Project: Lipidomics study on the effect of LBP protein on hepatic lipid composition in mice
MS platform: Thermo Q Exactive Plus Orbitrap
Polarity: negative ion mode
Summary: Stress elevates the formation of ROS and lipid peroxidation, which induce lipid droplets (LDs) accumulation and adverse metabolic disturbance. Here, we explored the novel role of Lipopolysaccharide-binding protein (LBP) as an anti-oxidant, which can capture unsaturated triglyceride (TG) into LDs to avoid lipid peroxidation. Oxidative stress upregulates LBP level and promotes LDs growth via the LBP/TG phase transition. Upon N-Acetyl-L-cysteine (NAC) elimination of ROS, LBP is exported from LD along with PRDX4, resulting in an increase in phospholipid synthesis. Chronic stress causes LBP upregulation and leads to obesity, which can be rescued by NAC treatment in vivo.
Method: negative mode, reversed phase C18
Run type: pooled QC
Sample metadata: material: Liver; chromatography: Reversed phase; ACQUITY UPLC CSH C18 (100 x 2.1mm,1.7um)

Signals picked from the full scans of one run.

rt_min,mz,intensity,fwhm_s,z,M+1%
2.34,623.213,9.5e4,8,-,-
2.36,318.735,7.7e5,36,-,-
2.36,698.420,2.6e5,11,1,38
2.36,247.808,2.5e5,14,-,-
2.36,744.222,1.7e5,15,1,43
2.36,493.239,1.5e5,59,-,-
2.36,349.873,9.5e4,14,-,-
2.36,319.225,9.2e4,11,-,-
2.39,524.296,7.4e5,18,1,33
2.39,526.348,4.9e5,11,1,25
2.41,622.331,2.6e5,11,1,28
2.41,690.318,8.5e4,12,-,-
2.43,701.423,7.1e5,12,1,45
2.43,691.394,5.6e5,12,1,46
2.43,504.307,4.2e5,15,1,27
2.43,511.301,3.2e5,11,1,31
2.43,718.413,1.5e5,11,1,48
2.43,680.410,9.8e4,15,1,37
2.46,653.402,4.6e5,12,1,32
2.46,418.294,1.3e5,10,-,-
2.46,508.301,1.1e5,12,-,-
2.46,783.329,8.8e4,8,-,-
2.46,451.284,8.7e4,11,-,-
2.48,436.280,8.9e5,11,1,25
2.50,552.364,2.7e5,12,1,38
2.50,423.255,9.4e4,10,-,-
2.52,299.917,1.1e5,45,-,-
2.52,580.359,1.1e5,18,1,36
2.52,504.269,9.4e4,12,-,-
2.52,498.189,8.1e4,10,-,-
2.52,660.821,7.7e4,25,-,-
2.55,462.876,1.9e5,29,-,-
2.55,534.278,1.7e5,12,1,26
2.55,294.951,9.4e4,40,-,-
2.55,218.980,9.0e4,32,-,-
2.57,508.873,2.3e5,27,-,-
2.57,524.846,1.9e5,29,-,-
2.57,312.252,1.8e5,9,-,-
2.57,228.958,1.2e5,55,-,-
2.57,602.266,9.2e4,11,-,-
2.59,301.215,5.2e5,11,1,22
2.59,462.296,2.4e5,12,-,-
2.59,438.297,1.8e5,11,1,24
2.59,530.863,1.4e5,29,-,-
2.59,712.437,9.5e4,14,1,43
2.59,356.920,7.7e4,32,-,-
2.61,446.903,3.2e5,27,-,-
2.61,452.920,1.4e5,27,-,-
2.61,215.018,1.2e5,37,-,-
2.61,266.150,1.1e5,25,-,-
2.61,444.309,9.0e4,11,-,-
2.61,644.847,8.4e4,25,-,-
2.64,762.414,2.6e5,15,1,37
2.64,463.287,1.9e5,12,1,29
2.64,254.915,1.3e5,27,-,-
2.64,830.401,1.3e5,14,1,45
2.64,464.312,9.7e4,10,-,-
2.66,492.307,1.1e5,12,1,25
2.66,563.349,9.0e4,15,-,-
2.68,609.355,1.9e5,14,1,40
2.68,691.261,1.7e5,11,1,39
2.68,613.332,1.4e5,15,1,44
2.68,384.872,8.5e4,30,-,-
2.71,338.268,1.1e5,11,-,-
2.71,598.851,8.6e4,25,-,-
2.71,520.907,8.2e4,29,-,-
2.73,297.241,8.1e5,15,1,18
2.73,384.933,1.9e5,30,-,-
2.73,362.938,1.1e5,44,-,-
2.73,424.909,7.6e4,33,-,-
2.75,514.890,2.5e5,27,-,-
2.75,582.877,1.2e5,23,-,-
2.75,316.885,9.9e4,30,-,-
2.75,365.228,8.9e4,11,-,-
2.77,456.858,2.4e5,33,-,-
2.77,576.860,1.6e5,25,-,-
2.77,592.834,1.1e5,26,-,-
2.77,472.831,8.7e4,23,-,-
2.80,636.383,2.0e5,11,1,44
2.82,720.442,2.1e5,19,1,38
2.82,606.374,1.1e5,14,-,-
2.82,514.383,8.7e4,8,-,-
2.84,497.393,2.6e5,11,1,34
2.84,326.268,2.3e5,10,-,-
2.84,489.304,2.1e5,21,-,-
2.84,828.273,1.1e5,11,-,-
2.84,754.483,8.9e4,25,-,-
2.87,256.953,8.9e5,71,-,-
2.87,638.351,4.7e5,11,1,24
2.87,230.954,3.7e5,83,-,-
2.87,210.948,3.0e5,55,-,-
2.87,713.281,2.6e5,13,-,-
2.87,688.309,2.1e5,14,1,43
2.87,970.264,1.3e5,11,-,-
2.87,918.247,1.3e5,11,-,-
2.87,908.293,1.2e5,10,-,-
2.87,896.260,9.9e4,12,-,-
2.87,756.273,9.5e4,10,-,-
2.87,211.132,9.3e4,45,-,-
2.87,612.385,9.2e4,7,-,-
